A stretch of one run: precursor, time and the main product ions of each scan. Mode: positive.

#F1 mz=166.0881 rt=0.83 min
83.0201 2
103.0565 3
106.0259 2
107.0480 2
120.0802 90
121.0860 10
131.0520 3
132.0760 3
137.9681 3
143.9952 5
149.0556 4
149.0809 2
162.0050 4
166.0860 100

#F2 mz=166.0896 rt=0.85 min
103.0535 3
106.0272 3
120.0815 66
121.0870 5
131.0481 2
143.9910 2
146.9303 1
149.0612 4
166.0866 100

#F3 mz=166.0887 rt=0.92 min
120.0810 78
121.0847 4
149.0579 7
166.0855 100

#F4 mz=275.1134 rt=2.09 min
181.0775 11
205.1236 8
233.0595 8
239.1985 5
251.0826 8
264.1019 7
273.1664 18
275.1105 100

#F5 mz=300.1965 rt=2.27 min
133.0224 10
137.0575 9
169.0437 6
177.1135 18
179.0770 8
196.1250 8
201.1040 6
208.0764 7
242.2526 7
243.1077 8
279.0212 8
281.1435 6
282.1519 9
283.1164 8
283.1750 100
284.1723 8
296.9732 6
300.1986 10

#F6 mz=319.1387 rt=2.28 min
163.0345 10
182.0612 10
201.1233 10
210.0850 6
217.0390 15
218.0205 5
221.0937 12
253.0496 11
261.1275 6
264.2356 11
275.1136 14
319.1346 100

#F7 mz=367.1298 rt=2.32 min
191.0780 6
207.0566 9
221.0788 6
234.0807 5
235.0592 7
274.1226 5
275.0806 6
277.0963 18
296.0488 9
302.0734 3
318.1022 5
321.1198 100
321.1616 7
322.1334 9
323.1288 7
333.1359 6
365.1787 17

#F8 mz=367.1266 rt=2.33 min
167.0660 12
169.0383 25
181.0171 22
196.1118 13
207.0411 15
207.0652 16
233.0622 18
234.0766 16
265.1124 14
277.0927 41
278.1011 28
295.1196 12
307.1860 33
321.1248 100
322.1180 19
324.2000 31
365.1546 11
365.1794 13

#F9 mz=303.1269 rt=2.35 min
137.0605 100
138.0611 7
151.0414 6
152.0632 6
181.0614 16
185.0803 6
186.1338 5
213.0962 13
225.0524 5
246.0702 9
251.1259 7
253.0889 6
257.0811 5
269.1386 7
273.1099 9
284.1868 5
285.1821 7

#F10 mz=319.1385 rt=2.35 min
187.1043 4
239.0375 7
251.0909 6
261.1306 15
319.1384 100

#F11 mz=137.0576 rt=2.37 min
137.0619 100

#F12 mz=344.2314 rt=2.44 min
89.0600 7
109.0636 6
177.1141 5
185.0803 7
239.1525 7
245.1793 5
283.1805 4
297.0616 4
309.1991 7
327.1116 5
327.2021 100
328.2026 17
329.2107 5
330.8029 2
342.1674 4
342.1925 3
344.2302 24

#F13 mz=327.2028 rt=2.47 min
103.0757 7
107.0751 9
133.0849 36
197.0910 7
221.1446 10
239.1438 7
242.0984 8
246.0837 6
254.1720 2
266.1441 8
273.0421 8
286.2804 10
289.1062 8
291.1471 6
308.1895 10
327.2042 100

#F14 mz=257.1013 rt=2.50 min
155.0672 78
240.1265 63
241.1165 80
255.1225 100

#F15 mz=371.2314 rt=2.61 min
89.0618 16
107.0669 8
111.0396 9
133.0840 27
134.0929 10
135.0844 10
177.1150 19
202.0524 10
221.0189 7
221.1374 25
239.1084 7
272.0917 7
327.2066 9
329.0449 7
344.0295 10
369.1485 7
369.1868 8
371.2261 100

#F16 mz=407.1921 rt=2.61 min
223.0893 3
237.1226 9
267.1536 13
268.0825 18
279.0880 13
315.0393 3
319.1413 9
349.1845 7
356.0793 5
371.1626 9
405.1452 7
407.1920 100

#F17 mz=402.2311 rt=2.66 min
103.0364 11
133.0878 12
159.0231 12
161.0662 16
165.1158 8
177.0106 10
177.1084 13
181.0801 17
211.0750 7
231.0722 7
239.1450 11
329.0886 10
343.1777 7
367.1968 6
368.1975 11
385.2069 100
386.2104 18
402.2320 40

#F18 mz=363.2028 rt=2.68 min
149.0285 13
173.0796 8
179.0805 9
204.9999 11
213.1252 12
216.1388 5
227.1979 11
231.1317 9
293.1325 9
303.0536 8
303.1225 8
307.1823 12
311.1276 13
325.1500 11
333.1167 9
343.1564 7
361.1642 9
363.1990 100

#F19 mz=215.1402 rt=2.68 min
99.0399 11
155.0989 11
197.1271 14
215.1414 100

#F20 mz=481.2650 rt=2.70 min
137.0621 7
161.0637 4
181.0470 3
253.1472 4
265.0880 4
266.0900 3
267.1089 5
270.0850 4
271.0887 4
283.1600 4
295.0763 5
337.1160 4
375.2154 4
377.0823 3
403.0043 4
462.1950 3
478.2355 10
481.2621 100

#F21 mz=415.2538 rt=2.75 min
89.0588 23
90.0623 7
131.0689 9
133.0854 58
138.0677 9
177.1122 57
178.1155 7
179.1177 5
221.1427 19
283.1793 5
284.1734 5
286.0812 4
299.1658 7
327.2044 24
328.2040 8
367.0056 5
395.8655 5
415.2580 100

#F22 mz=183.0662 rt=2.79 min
95.0508 10
97.9721 15
113.9623 9
123.0443 68
124.0475 11
131.9671 5
140.0518 12
155.0685 43
159.9678 13
163.0686 10
177.9769 7
178.9893 12
183.0667 100

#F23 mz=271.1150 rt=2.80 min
164.1034 4
183.0654 6
211.1438 7
213.0420 5
229.0774 7
233.0726 11
237.0707 5
244.0638 6
247.0321 6
249.0287 2
255.0866 3
267.8228 3
269.1569 6
271.1159 100

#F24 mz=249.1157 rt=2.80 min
131.0888 19
135.0416 11
157.0589 7
159.0823 12
160.0504 17
175.0970 18
189.0584 18
189.0914 9
203.0734 16
214.1230 14
218.0816 5
231.0560 10
231.1219 41
233.1548 8
249.1137 100

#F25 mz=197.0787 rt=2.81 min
195.9844 9
196.0723 9
197.0783 100
197.1252 6

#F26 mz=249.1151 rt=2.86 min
117.0863 14
134.0691 14
159.0778 26
171.0977 10
172.0485 10
177.0893 10
181.0144 10
204.0793 18
205.0760 6
205.1224 11
207.0974 15
209.1494 9
249.1146 100

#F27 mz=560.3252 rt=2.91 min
133.0908 24
156.0739 17
177.1131 32
181.0497 30
199.0609 22
219.1226 17
220.0445 18
239.1532 23
290.0994 21
301.1689 17
314.1269 17
318.0583 18
342.0833 18
343.1154 33
459.1587 18
543.3052 100
546.3188 22
560.3287 96

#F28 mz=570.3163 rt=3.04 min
128.0701 4
157.0647 4
185.0322 4
189.0983 4
219.0975 4
249.1122 66
250.1194 17
251.1200 9
267.1238 19
267.1583 4
268.1276 7
293.1497 6
321.1583 5
329.1367 4
333.1392 4
363.1393 4
550.3351 6
570.3193 100

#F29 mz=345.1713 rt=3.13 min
86.0975 35
133.0621 38
137.0612 100
151.0643 27
163.0772 76
181.0524 54
182.0530 29
182.9025 27
203.1024 27
209.1012 24
249.1106 28
283.0141 30
295.1471 28
296.1347 53
309.0409 26
325.1451 37
329.1661 38
343.1039 41

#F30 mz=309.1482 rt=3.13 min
121.0368 7
139.0448 6
173.1376 6
178.0070 5
205.1255 7
211.1752 4
287.1153 4
289.2143 6
290.2104 5
291.0990 6
291.1335 12
293.1332 9
309.1439 100

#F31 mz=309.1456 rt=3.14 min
99.0824 21
123.1126 6
170.0821 3
177.1122 10
188.0815 7
201.0550 11
249.1188 9
265.2489 6
271.1481 7
274.1753 4
275.1639 7
289.1840 9
291.1295 12
307.1285 18
309.1462 100

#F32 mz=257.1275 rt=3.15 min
121.0995 10
187.0705 5
210.1628 3
221.1510 9
238.1467 6
239.1291 17
241.8422 3
257.1248 100

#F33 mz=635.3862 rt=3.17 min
89.0602 22
131.0691 14
133.0882 98
161.1183 13
175.1017 14
177.1140 32
221.1427 18
283.1826 16
327.2011 16
354.2168 14
367.1996 14
371.2253 18
372.2337 13
381.1736 14
413.1173 15
577.2296 13
591.3610 12
635.3905 100

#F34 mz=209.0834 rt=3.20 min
97.9895 12
146.0435 17
148.0407 4
149.0950 13
163.0727 20
166.1128 11
176.0474 14
191.0723 15
193.0596 13
209.0804 100

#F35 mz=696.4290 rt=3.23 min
90.0637 7
133.0861 15
138.0630 7
161.1190 7
175.0931 6
177.1087 33
178.1136 7
199.0631 6
265.1654 12
269.0755 8
277.1418 7
283.1767 6
305.1310 6
441.2694 6
475.1283 8
549.1728 7
679.4076 22
696.4384 100

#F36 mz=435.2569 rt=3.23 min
137.0604 17
155.0674 11
207.0673 7
213.1066 9
217.0831 8
229.1088 9
233.0754 10
251.0753 8
259.1145 12
263.0852 11
264.0947 15
281.0933 11
292.1503 10
311.0780 7
317.1672 9
403.2101 12
424.6561 13
435.2571 100

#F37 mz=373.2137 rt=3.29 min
89.0573 96
123.0794 46
133.0905 70
148.1015 42
152.0952 35
175.1468 100
193.1628 37
211.1722 95
220.0077 36
221.1369 42
245.0676 48
265.1570 43
307.1469 36
311.1055 36
313.9550 49
353.2325 34
355.1129 43
362.2215 68

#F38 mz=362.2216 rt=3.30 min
89.0606 61
119.0499 22
124.0824 15
131.0712 14
133.0858 100
134.0899 35
162.0699 13
165.0854 17
167.0697 23
177.1098 32
194.0916 12
214.1429 13
221.1372 23
239.1478 13
287.1159 13
301.1532 13
309.1718 12
345.1682 13

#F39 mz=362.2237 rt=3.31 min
89.0604 69
133.0253 11
133.0867 81
134.0926 19
146.0924 10
162.0666 9
164.1053 11
175.0954 12
177.1125 100
178.0320 10
203.0868 10
203.1315 12
221.1467 10
239.1512 10
257.1397 10
327.2044 11
343.1046 10
347.2384 9

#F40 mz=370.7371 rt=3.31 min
89.0574 19
103.0403 25
133.0850 100
144.0762 23
177.1162 35
179.1220 15
203.0140 19
221.1328 16
229.0694 16
240.1546 22
250.0919 26
251.0696 17
285.2008 19
315.1093 16
330.1810 18
353.1481 19
369.1857 28
369.2238 20

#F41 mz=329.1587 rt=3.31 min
194.0892 11
209.1285 14
234.0640 18
239.0681 17
253.0738 10
274.1100 18
310.0722 11
313.2329 12
316.0287 13
327.1985 13
329.1579 100

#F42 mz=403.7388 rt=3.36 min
89.0592 100
129.0187 27
133.0844 79
134.0902 35
177.1134 62
197.0476 24
211.1185 27
254.1467 34
261.1324 21
266.0661 24
287.0743 28
287.1437 21
309.1980 42
321.1292 28
356.0383 39
382.6788 23
384.7434 32
395.2238 45

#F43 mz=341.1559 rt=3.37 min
112.0158 12
132.0660 17
137.0584 21
141.0547 22
155.0720 16
163.0494 15
169.0489 100
170.0558 28
181.0505 29
241.0895 14
247.0643 12
260.0322 14
289.1821 12
292.1274 13
319.1058 9
339.2211 11
339.3652 13
341.1570 54

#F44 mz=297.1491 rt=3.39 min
107.0484 80
121.1053 33
127.1104 17
133.0679 42
165.0707 18
165.1275 21
167.0828 32
177.0915 58
191.0850 16
205.1066 19
206.9032 25
221.0913 18
225.0986 21
237.0889 19
279.1403 100
295.1546 19
295.1824 16
297.1516 53

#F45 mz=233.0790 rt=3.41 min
186.0087 11
233.0796 100

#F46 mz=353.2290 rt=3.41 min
145.1021 17
179.0669 14
181.0428 10
181.0789 12
191.1108 12
209.0513 12
227.0992 9
299.1324 8
307.2082 13
309.2362 10
318.0942 13
329.0813 14
329.3241 10
333.1870 10
335.1726 12
336.2242 14
347.1175 12
353.2312 100

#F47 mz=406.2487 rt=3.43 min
89.0596 90
90.0623 14
133.0851 81
177.1131 100
178.1114 42
187.0839 19
189.0873 18
191.0650 15
203.0644 16
209.0864 22
240.1583 16
247.1002 20
251.0932 18
295.1758 17
307.1680 16
327.1943 21
353.1923 16
387.1358 20

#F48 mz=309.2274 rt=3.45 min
117.0493 20
117.0894 100
118.0910 35
119.1142 43
160.9763 17
174.0854 30
175.1346 63
176.1349 32
189.1140 18
192.0732 25
205.1558 22
207.0999 23
233.1740 77
234.1639 23
237.1618 26
249.1470 28
264.1629 20
292.2805 20

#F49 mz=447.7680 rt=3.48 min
89.0603 17
113.0627 16
127.0785 13
133.0887 100
152.0554 13
177.1134 46
210.1188 15
216.1104 12
221.1361 11
227.0624 13
245.1394 12
259.0903 11
287.0498 11
315.0511 12
375.1991 11
394.2053 14
439.7589 13
446.1192 11

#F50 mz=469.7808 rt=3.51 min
89.0604 32
90.0636 11
133.0867 100
134.0912 19
177.1129 80
191.1236 10
219.1189 16
254.1401 17
265.1692 11
274.6955 11
327.1998 15
353.2193 19
406.7637 10
415.2572 11
459.2886 18
461.7784 17
463.2467 10
467.2858 10

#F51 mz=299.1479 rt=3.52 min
101.0627 16
183.0992 9
189.1208 7
197.1309 5
199.1302 6
202.1255 9
207.1141 13
210.0842 6
221.1131 8
235.1335 9
257.1373 9
257.2513 17
263.1675 9
265.1806 8
283.1554 22
289.0309 7
297.1707 13
299.1436 100

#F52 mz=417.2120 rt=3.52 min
95.0555 17
179.0754 15
187.0775 12
191.0678 45
211.0313 15
217.0883 17
236.9235 17
242.0265 13
243.1083 14
289.1578 19
314.0809 16
333.0570 13
342.1102 10
351.2286 11
379.2491 21
401.1664 41
415.1969 10
417.2095 100

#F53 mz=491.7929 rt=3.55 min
89.0606 69
133.0875 100
175.0944 14
175.1377 7
177.1146 77
219.1237 6
221.1403 32
243.1227 8
265.1708 14
276.1561 14
283.1760 12
305.1573 11
392.2154 9
472.2950 12
481.3093 13
481.8151 9
483.2831 34
483.7954 14

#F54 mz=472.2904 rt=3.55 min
89.0586 46
117.0878 11
132.0787 10
133.0874 100
134.0925 9
161.0714 9
175.1327 12
177.1127 100
221.1364 21
239.1474 15
265.1695 14
283.1768 39
309.1952 10
327.1998 29
328.2197 9
353.2326 11
371.2262 20
415.2682 8

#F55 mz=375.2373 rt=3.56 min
101.0582 6
109.1006 6
123.0504 6
137.0563 6
139.0789 6
167.0770 8
209.1551 7
213.1104 17
214.1201 8
247.1694 6
262.0586 7
272.0696 7
280.1563 6
309.0671 7
324.1249 7
325.2022 7
335.0372 8
375.2372 100

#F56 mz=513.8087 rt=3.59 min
89.0588 68
117.0883 15
133.0855 100
166.0890 20
177.1135 80
188.1014 12
221.1406 48
232.1292 28
243.1496 20
266.1655 13
276.1552 19
283.1775 23
305.1526 12
371.2380 14
505.2925 52
505.7927 12
506.3036 19
513.8079 56

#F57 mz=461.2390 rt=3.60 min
123.0859 10
156.1112 10
161.0627 14
173.1211 9
191.0796 11
247.1096 9
273.0780 10
343.1355 10
353.1334 11
371.1970 10
373.1794 9
395.2245 11
410.2674 9
425.2430 9
429.2379 9
431.1498 10
443.1813 14
461.2346 100

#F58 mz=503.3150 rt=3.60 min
89.0594 36
117.0928 19
131.0722 24
133.0840 100
134.0935 38
135.0949 17
175.0997 14
177.1119 82
199.1254 14
219.1255 22
221.1378 35
243.1538 30
252.1752 15
265.1599 16
283.1779 18
284.1643 13
327.2104 13
336.1783 14

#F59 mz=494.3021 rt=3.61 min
89.0575 65
107.0737 13
133.0645 13
133.0873 100
134.0952 16
175.0762 12
175.0990 16
177.1163 71
178.1266 14
194.0891 12
221.1389 39
239.1464 22
271.1014 12
274.8953 12
283.1797 31
309.1999 14
327.0058 17
395.2191 12

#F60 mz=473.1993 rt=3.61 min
119.0882 4
133.0898 7
143.1073 4
153.0508 6
163.0345 5
167.0744 4
177.1156 4
188.0774 4
192.0602 5
217.1114 4
245.1531 4
249.0649 4
285.1544 5
287.0919 5
291.1281 4
374.2321 4
464.2522 5
473.2059 100

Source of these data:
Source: Homo sapiens
MS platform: maXis
Preparation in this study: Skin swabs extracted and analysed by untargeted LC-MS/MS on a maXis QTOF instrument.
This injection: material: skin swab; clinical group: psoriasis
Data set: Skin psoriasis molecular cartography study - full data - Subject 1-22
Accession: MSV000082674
